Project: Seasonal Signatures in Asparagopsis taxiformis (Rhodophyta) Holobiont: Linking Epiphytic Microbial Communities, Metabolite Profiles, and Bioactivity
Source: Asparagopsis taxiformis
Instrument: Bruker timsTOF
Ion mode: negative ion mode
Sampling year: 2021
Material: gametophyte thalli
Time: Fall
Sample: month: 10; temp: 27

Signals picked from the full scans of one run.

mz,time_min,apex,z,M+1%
158.9256,0.15,1.4e3,-,-
278.8849,0.24,1.3e3,-,-
300.8677,0.27,1.2e3,-,-
118.9517,0.29,1.2e3,-,-
312.9139,0.32,1.2e3,-,-
533.0034,0.50,2.4e3,-,-
208.7870,0.63,1.9e3,-,-
288.0127,0.66,1.6e3,-,-
188.9719,0.68,2.2e3,-,-
302.9891,0.68,1.9e3,-,-
101.0094,0.68,1.8e3,-,-
180.8422,0.68,1.6e3,-,-
168.9467,0.76,2.4e3,-,-
188.9054,0.79,1.8e3,-,-
170.9434,0.81,1.8e3,-,-
256.8929,1.48,1.3e3,-,-
100.9731,1.51,1.7e3,-,-
148.9620,1.60,2.0e3,-,-
280.9056,1.61,1.6e3,-,-
156.9431,1.65,1.4e3,-,-
116.9506,1.79,1.1e3,-,-
256.8910,1.80,1.3e3,-,-
194.9060,1.85,1.3e3,-,-
369.8356,1.91,1.2e3,-,-
256.9027,2.01,1.6e3,-,-
156.9432,2.03,1.8e3,-,-
218.0064,2.06,1.2e3,-,-
280.9052,2.23,1.6e3,-,-
369.8354,2.23,1.2e3,-,-
328.8791,2.28,1.1e3,-,-
246.9297,2.49,1.6e3,-,-
256.9027,2.59,1.5e3,-,-
159.0151,2.63,1.1e3,-,-
198.9183,2.80,1.7e3,-,-
394.8504,2.88,1.3e3,-,-
156.9432,3.11,1.4e3,-,-
369.8349,3.23,1.4e3,-,-
100.9733,3.23,1.2e3,-,-
256.9021,3.35,1.2e3,-,-
260.8927,3.38,1.3e3,-,-
100.9732,3.62,1.3e3,-,-
346.8469,3.76,1.5e3,-,-
100.9731,3.84,1.4e3,-,-
156.9432,3.86,1.7e3,-,-
140.9783,3.88,1.2e3,-,-
224.9159,3.93,1.7e3,-,-
156.9432,3.93,1.7e3,-,-
260.8922,3.93,1.6e3,-,-
206.9381,3.93,1.3e3,-,-
246.9300,3.98,2.0e3,-,-
312.9032,4.07,1.4e3,-,-
288.8871,4.08,2.1e3,-,-
346.8477,4.08,1.3e3,-,-
140.9656,4.10,1.2e3,-,-
264.9083,4.20,1.8e3,-,-
260.8927,4.20,1.4e3,-,-
181.0983,4.22,2.1e3,-,-
140.9656,4.27,1.3e3,-,-
213.1498,4.34,2.4e3,-,-
100.9730,4.44,1.1e3,-,-
206.9379,4.49,1.4e3,-,-
434.8435,4.55,1.4e3,-,-
118.9516,4.60,1.4e3,-,-
144.9648,4.68,1.6e3,-,-
182.9887,4.77,1.4e3,-,-
242.1762,4.79,2.1e3,-,-
144.9648,4.89,1.6e3,-,-
270.9422,4.94,1.3e3,-,-
299.1865,4.99,2.1e3,-,-
299.0444,5.06,2.2e3,-,-
157.1232,5.06,1.6e3,-,-
327.1810,5.10,1.9e3,-,-
174.0560,5.10,1.6e3,-,-
204.9711,5.13,1.2e3,-,-
100.9733,5.16,1.2e3,-,-
194.0623,5.18,1.7e3,-,-
166.9574,5.20,1.3e3,-,-
329.2330,5.20,1.2e3,-,-
270.9423,5.25,1.2e3,-,-
241.0747,5.27,1.8e3,-,-
182.9886,5.27,1.7e3,-,-
357.1924,5.27,1.6e3,-,-
201.0706,5.39,1.7e3,-,-
204.9709,5.39,1.3e3,-,-
301.0518,5.41,2.1e3,-,-
373.1875,5.61,1.6e3,-,-
184.9679,5.61,1.2e3,-,-
494.5918,5.63,2.2e3,-,-
288.8876,5.63,1.5e3,-,-
492.5936,5.65,2.3e3,-,-
171.1392,5.72,1.5e3,-,-
434.8454,5.85,1.7e3,-,-
270.9425,5.94,1.7e3,-,-
140.9656,5.96,1.2e3,-,-
456.8345,6.01,1.7e3,-,-
347.8861,6.03,1.4e3,-,-
184.9682,6.03,1.3e3,-,-
264.9082,6.04,1.3e3,-,-
246.9426,6.09,1.5e3,-,-
253.0930,6.11,2.2e3,-,-
